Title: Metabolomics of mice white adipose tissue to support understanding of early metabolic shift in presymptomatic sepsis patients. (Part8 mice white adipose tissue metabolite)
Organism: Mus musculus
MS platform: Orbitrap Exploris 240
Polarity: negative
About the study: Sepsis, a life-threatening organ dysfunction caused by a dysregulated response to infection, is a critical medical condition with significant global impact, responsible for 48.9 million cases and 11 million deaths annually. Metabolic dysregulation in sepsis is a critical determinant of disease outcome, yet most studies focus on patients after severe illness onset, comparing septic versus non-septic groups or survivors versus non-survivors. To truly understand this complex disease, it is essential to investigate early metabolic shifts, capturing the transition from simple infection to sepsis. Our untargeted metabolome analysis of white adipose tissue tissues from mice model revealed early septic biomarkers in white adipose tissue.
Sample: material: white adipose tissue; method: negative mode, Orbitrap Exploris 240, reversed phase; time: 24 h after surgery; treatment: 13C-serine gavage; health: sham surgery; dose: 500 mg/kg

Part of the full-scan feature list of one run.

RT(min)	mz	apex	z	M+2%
2.17	379.877	7.5e4	-	-
2.17	369.848	7.2e4	-	-
2.21	341.984	9.7e4	1	61
2.21	255.822	8.3e4	-	-
2.21	256.955	7.7e4	-	-
2.21	352.013	7.7e4	-	-
2.21	136.910	7.4e4	-	-
2.21	128.878	7.0e4	-	-
2.21	173.093	5.9e4	-	-
2.21	362.042	5.4e4	-	-
2.22	221.842	1.2e5	-	-
2.23	133.907	5.9e4	-	-
2.24	171.947	3.9e5	-	-
2.24	243.968	2.1e5	-	-
2.26	129.936	2.8e5	-	-
2.26	201.957	2.4e5	-	-
2.26	144.923	2.0e5	-	-
2.26	157.968	1.4e5	-	-
2.26	173.926	1.3e5	-	-
2.26	173.962	1.2e5	-	-
2.26	101.934	8.1e4	-	-
2.26	119.908	7.8e4	-	-
2.26	99.926	7.7e4	-	-
2.26	115.921	7.6e4	-	-
2.27	68.996	3.5e5	-	-
2.28	180.900	1.1e5	-	-
2.29	102.949	2.6e5	-	-
2.29	102.934	7.2e4	-	-
2.31	163.847	1.8e5	-	-
2.31	199.899	1.6e5	-	-
2.31	219.863	1.6e5	-	-
2.31	123.902	1.5e5	-	-
2.31	153.913	1.3e5	-	-
2.31	201.957	7.4e4	-	-
2.31	143.884	6.9e4	-	-
2.33	162.839	3.0e5	-	-
2.33	155.874	3.0e5	-	-
2.33	160.842	3.0e5	-	-
2.33	396.012	2.8e5	1	-
2.33	148.044	2.8e5	-	-
2.33	293.975	2.2e5	-	-
2.33	282.937	1.9e5	-	-
2.33	157.872	1.9e5	-	-
2.33	272.909	1.9e5	-	-
2.33	136.863	1.6e5	-	-
2.33	451.905	1.4e5	1	-
2.33	248.976	1.3e5	-	-
2.33	126.881	1.1e5	-	-
2.33	170.871	1.1e5	-	-
2.33	301.982	1.1e5	-	-
2.33	136.910	1.1e5	-	-
2.33	283.946	1.0e5	-	-
2.33	274.906	1.0e5	-	-
2.33	614.838	9.4e4	-	-
2.33	128.878	8.6e4	-	-
2.33	164.836	8.6e4	-	-
2.33	336.992	8.4e4	-	-
2.33	180.973	8.1e4	-	-
2.33	172.868	8.0e4	-	-
2.33	284.934	7.7e4	-	-
2.33	310.882	7.3e4	-	-
2.33	326.964	7.3e4	-	-
2.33	273.917	7.1e4	-	-
2.33	308.885	6.6e4	-	-
2.33	187.861	6.5e4	-	-
2.33	290.987	6.5e4	-	-
2.33	238.948	6.2e4	-	-
2.33	338.971	6.1e4	-	-
2.33	406.959	5.6e4	-	-
2.33	183.848	5.2e4	-	-
2.34	360.953	1.3e5	-	-
2.34	134.988	9.2e4	-	-
2.34	350.924	6.3e4	-	-
2.34	168.836	5.5e4	-	-
2.35	170.833	7.7e4	-	-
2.35	231.871	6.8e4	-	-
2.37	229.874	1.9e5	-	-
2.37	123.902	1.4e5	-	-
2.37	197.808	1.2e5	-	-
2.37	133.907	9.5e4	-	-
2.37	195.811	9.2e4	-	-
2.37	257.819	7.4e4	-	-
2.37	265.890	6.5e4	-	-
2.37	303.913	5.8e4	-	-
2.37	141.912	5.3e4	-	-
2.38	161.850	1.9e5	-	-
2.38	187.874	1.7e5	-	-
2.38	209.834	1.7e5	-	-
2.38	219.845	1.7e5	-	-
2.38	223.902	1.1e5	-	-
2.38	189.871	1.1e5	-	-
2.38	238.875	9.7e4	-	-
2.38	213.873	9.7e4	-	-
2.38	123.878	8.6e4	-	-
2.38	148.879	7.3e4	-	-
2.38	293.885	7.3e4	-	-
2.38	165.844	7.2e4	-	-
2.38	91.912	6.9e4	-	-
2.38	242.887	6.1e4	-	-
2.38	252.916	6.1e4	-	-
2.38	169.907	5.9e4	-	-
2.38	248.904	5.9e4	-	-
2.38	226.900	5.7e4	-	-
2.38	199.805	5.5e4	-	-
2.38	228.846	5.4e4	-	-
2.38	283.856	5.2e4	-	-
2.42	275.919	5.8e4	-	-
2.43	511.793	1.2e5	1	-
2.44	348.859	2.0e5	-	-
2.44	304.869	2.0e5	-	-
2.44	274.859	8.0e4	-	-
2.44	439.097	6.9e4	1	-
2.45	102.933	6.5e4	-	-
2.46	232.931	2.1e5	1	-
2.46	129.019	1.2e5	-	-
2.46	339.838	9.3e4	1	34
2.46	505.926	8.7e4	1	26
2.46	186.934	5.2e4	-	-
2.46	450.999	5.1e4	1	-
2.47	667.078	3.3e5	1	37
2.47	358.988	2.9e5	-	-
2.47	613.161	2.1e5	1	24
2.47	188.941	1.6e5	1	-
2.47	272.089	1.2e5	1	6
2.47	229.937	1.0e5	-	-
2.47	343.995	9.6e4	1	-
2.47	185.947	9.3e4	-	-
2.47	395.973	9.1e4	1	36
2.47	175.942	7.8e4	-	-
2.47	143.952	7.7e4	-	-
2.47	157.931	7.5e4	-	-
2.47	406.002	7.3e4	1	-
2.47	288.066	6.9e4	-	-
2.47	258.182	6.3e4	-	-
2.47	328.058	5.6e4	-	-
2.47	404.994	5.4e4	-	-
2.47	414.009	5.2e4	1	-
2.47	191.020	5.2e4	-	-
2.49	720.999	6.0e4	1	66
2.51	430.941	7.5e4	-	-
2.51	361.996	6.4e4	-	-
2.55	116.928	3.0e5	-	-
2.55	144.923	2.7e5	-	-
2.55	173.926	1.9e5	-	-
2.55	119.908	1.7e5	-	-
2.55	85.947	1.5e5	-	-
2.55	123.902	1.4e5	-	-
2.55	197.808	1.2e5	-	-
2.55	171.947	1.2e5	-	-
2.55	101.934	1.0e5	-	-
2.55	115.921	9.5e4	-	-
2.55	195.811	8.6e4	-	-
2.55	134.895	8.5e4	-	-
2.55	201.957	8.0e4	-	-
2.55	99.926	7.5e4	-	-
2.55	163.897	6.9e4	-	-
2.55	121.904	5.6e4	-	-
2.56	133.907	8.9e4	-	-
2.56	199.805	5.3e4	-	-
2.57	257.819	8.3e4	-	-
2.62	272.958	3.2e5	1	-
2.62	290.874	2.0e5	-	-
2.62	228.968	1.8e5	1	-
2.62	218.939	1.6e5	-	-
2.62	298.906	1.4e5	-	-
2.62	217.931	9.8e4	-	-
2.62	345.966	8.2e4	-	-
2.62	262.015	8.1e4	-	-
2.62	300.903	8.1e4	-	-
2.62	373.890	5.5e4	-	-
2.63	288.877	1.9e5	-	-
2.63	227.960	8.3e4	-	-
2.63	309.990	7.3e4	-	-
2.63	290.010	6.4e4	-	-
2.63	292.871	6.3e4	-	-
2.63	234.934	6.2e4	-	-
2.63	244.963	5.7e4	-	-
2.63	256.894	5.5e4	-	-
2.64	219.845	1.8e5	-	-
2.64	255.822	8.1e4	-	-
2.66	102.949	2.6e5	-	-
2.67	102.934	8.0e4	-	-
2.72	258.182	3.0e5	1	-
2.73	102.949	2.8e5	-	-
2.73	133.907	1.0e5	-	-
2.74	102.934	7.0e4	-	-
2.77	219.863	2.0e5	-	-
2.77	267.146	7.4e4	-	-
2.78	189.871	1.3e5	-	-
2.78	123.878	1.1e5	-	-
2.78	119.908	8.8e4	-	-
2.81	102.934	7.1e4	-	-
2.84	68.996	3.6e5	-	-
2.86	307.984	2.3e5	1	-
2.86	291.920	8.3e4	-	-
2.86	310.932	6.0e4	-	-
2.88	68.996	3.4e5	-	-
2.88	145.941	5.2e4	-	-
2.89	102.949	2.8e5	-	-
2.89	322.045	1.6e5	1	-
2.92	157.863	5.8e4	-	-
2.92	205.936	5.2e4	-	-
2.94	148.879	8.7e4	-	-
2.96	263.071	6.6e4	-	-
2.98	102.949	2.6e5	-	-
2.98	133.907	1.1e5	-	-
2.99	100.934	2.3e5	-	-
3.03	102.949	2.7e5	-	-
3.04	245.114	4.0e5	1	-
3.06	102.934	8.0e4	-	-
3.07	311.974	1.0e5	-	-
3.07	313.971	6.1e4	-	-
3.08	332.031	1.3e5	1	-
3.08	322.003	1.3e5	1	25
3.08	221.842	1.2e5	-	-
3.08	231.871	7.2e4	-	-
3.09	102.949	2.8e5	1	-
3.17	100.934	2.9e5	-	-
3.17	161.850	2.2e5	-	-
3.17	165.844	7.5e4	-	-
3.17	119.908	6.2e4	-	-
3.21	133.907	9.9e4	-	-
3.21	148.919	5.6e4	-	-
3.21	344.866	5.5e4	-	-
3.22	68.996	3.2e5	-	-
3.22	123.902	1.7e5	-	-
3.22	338.859	6.8e4	-	-
3.23	322.045	6.0e4	-	-
3.25	102.949	2.9e5	-	-
3.25	498.785	5.4e4	-	-
3.27	68.996	3.2e5	-	-
3.27	326.830	7.3e4	-	-
3.27	453.786	6.7e4	1	-
3.27	145.941	5.1e4	-	-
3.28	656.715	1.0e5	-	-
3.29	155.874	1.9e5	-	-
3.29	157.872	1.4e5	-	-
3.33	242.078	3.9e5	1	-
3.33	68.996	3.4e5	-	-
3.33	387.001	8.7e4	1	-
3.33	366.943	8.4e4	-	-
3.33	288.084	5.7e4	-	-
3.33	368.940	5.3e4	-	-
3.34	229.874	2.1e5	-	-
3.34	376.972	6.3e4	-	-
3.35	134.865	3.1e5	-	-
3.35	136.863	1.2e5	-	-
3.35	126.881	8.9e4	-	-
3.35	172.868	7.3e4	-	-
3.36	249.091	9.2e4	-	-
3.44	100.934	2.5e5	-	-
3.44	223.902	1.3e5	-	-
3.44	213.873	1.1e5	-	-
3.44	248.904	8.5e4	-	-
3.44	210.879	5.7e4	-	-
3.45	146.923	1.2e5	-	-
3.45	122.894	6.1e4	-	-
3.46	102.949	2.7e5	-	-
3.46	155.910	5.5e4	-	-
3.48	465.787	1.2e5	-	-
3.49	244.130	1.3e5	-	-
3.49	226.900	7.4e4	-	-
3.50	163.847	2.3e5	-	-
3.50	143.884	8.9e4	-	-
3.51	100.934	2.7e5	-	-
3.51	209.834	1.8e5	-	-
3.51	129.867	1.7e5	-	-
3.51	238.875	1.1e5	-	-
3.51	265.890	8.5e4	-	-
3.51	119.908	7.2e4	-	-
3.51	228.846	6.7e4	-	-
3.51	242.887	6.5e4	-	-
3.51	283.856	6.2e4	-	-
3.54	173.093	2.8e5	1	-
3.54	203.104	6.9e4	-	-
3.56	153.913	1.6e5	-	-
3.60	494.790	7.1e4	-	-
3.60	323.029	6.8e4	-	-
3.61	496.790	5.6e4	-	-
3.63	133.907	1.1e5	-	-
3.63	220.909	6.7e4	-	-
3.64	123.902	1.6e5	-	-
3.66	145.941	5.4e4	-	-
3.68	187.874	2.0e5	-	-
3.68	199.899	2.0e5	-	-
3.68	352.854	7.3e4	-	-
3.68	169.907	6.9e4	-	-
3.69	129.936	3.5e5	-	-
3.69	116.928	2.7e5	-	-
3.69	144.923	1.8e5	-	-
3.69	173.926	1.8e5	-	-
3.69	119.907	1.3e5	-	-
3.69	85.946	1.2e5	-	-
3.69	293.885	1.0e5	-	-
3.69	101.934	7.7e4	-	-
3.69	134.895	6.8e4	-	-
3.69	115.921	6.0e4	-	-
3.69	309.856	5.9e4	-	-
3.72	102.934	7.4e4	-	-
3.77	335.050	2.8e5	1	-
3.77	244.130	2.0e5	1	-
3.77	312.952	1.0e5	-	-
3.77	264.920	8.1e4	-	-
3.77	266.917	6.6e4	-	-
3.77	430.886	6.1e4	-	-
3.77	301.915	5.7e4	-	-
3.77	329.954	5.5e4	-	-
3.78	311.944	1.1e5	-	-
3.78	303.913	9.6e4	-	-
3.78	266.946	9.5e4	-	-
3.78	124.015	6.6e4	-	-
3.79	100.934	1.8e5	-	-
3.79	166.013	1.1e5	-	-
3.79	122.000	8.4e4	-	-
3.80	281.014	1.2e5	1	-
3.83	264.981	2.1e5	-	-
3.83	342.997	1.9e5	-	-
3.83	433.949	1.2e5	1	-
3.83	254.952	1.1e5	-	-
3.83	596.882	9.8e4	1	-
3.83	389.003	8.8e4	-	-
3.83	321.015	7.3e4	-	-
3.83	256.949	6.5e4	-	-
3.83	220.991	5.9e4	-	-
3.83	213.918	5.3e4	-	-
3.84	360.099	3.9e5	1	-
3.84	102.949	3.4e5	1	-
3.84	276.018	1.8e5	-	-
3.84	231.020	1.2e5	-	-
3.84	406.104	1.1e5	-	-
3.84	474.092	7.6e4	-	-
3.84	316.109	7.3e4	-	-
3.84	265.989	7.2e4	-	-
3.84	428.087	6.7e4	-	-
3.84	284.026	6.7e4	-	-
3.84	266.978	6.3e4	-	-
3.84	332.969	5.7e4	-	-
3.84	350.070	5.4e4	-	-
3.85	346.056	1.3e5	1	-
3.95	155.874	1.8e5	-	-
3.95	307.856	1.6e5	-	-
3.95	511.793	1.4e5	-	-
3.95	157.872	1.2e5	-	-
3.95	656.715	1.0e5	1	12
3.96	275.919	7.8e4	-	-
3.96	252.916	7.5e4	-	-
3.99	277.929	7.4e4	-	-
4.00	606.945	1.2e5	1	-
4.00	399.065	1.2e5	-	-
4.00	138.907	6.3e4	-	-
4.00	287.958	5.2e4	-	-
4.01	102.949	3.4e5	-	-
4.01	298.050	6.8e4	-	-
4.01	302.063	6.1e4	-	-
4.01	416.201	5.7e4	-	-
4.02	275.044	3.7e5	-	-
4.02	276.052	3.4e5	1	34
4.02	521.382	3.2e5	1	-
4.02	494.218	3.1e5	1	-
4.02	331.078	2.8e5	1	-
4.02	336.235	2.6e5	1	-
4.02	189.040	2.3e5	1	-
4.02	444.011	2.3e5	1	8
4.02	370.196	1.9e5	1	34
4.02	294.088	1.7e5	1	-
4.02	378.229	1.2e5	1	-
4.02	128.878	1.1e5	-	-
4.02	283.077	1.1e5	-	-
4.02	475.377	8.6e4	-	-
4.02	266.023	8.4e4	-	-
4.02	432.011	8.2e4	-	-
4.02	403.008	7.3e4	-	-
4.02	267.012	6.9e4	-	-
4.02	354.068	6.6e4	-	-
4.02	702.096	6.1e4	1	-
4.02	589.369	6.0e4	-	-
4.02	383.109	5.6e4	-	-
4.03	425.224	3.3e5	-	-
4.03	126.881	1.7e5	-	-
4.03	448.212	1.5e5	1	-
4.03	520.376	1.4e5	-	-
4.03	231.054	1.3e5	-	-
4.03	187.109	1.3e5	-	-
4.03	265.015	1.2e5	-	-
4.03	277.041	1.1e5	-	-
4.03	424.235	8.4e4	-	-
4.03	164.836	8.0e4	-	-
4.03	335.229	7.4e4	-	-
4.03	240.076	7.0e4	-	-
4.03	397.276	6.4e4	-	-
4.03	369.190	5.1e4	-	-
4.03	427.183	5.1e4	-	-
4.04	102.949	3.1e5	-	-
4.04	284.066	2.9e5	-	-
4.04	162.839	2.3e5	-	-
4.04	378.212	1.2e5	-	-
4.04	493.211	1.0e5	-	-
4.04	274.038	8.0e4	-	-
4.04	424.217	5.8e4	-	-
4.06	353.060	1.9e5	-	-
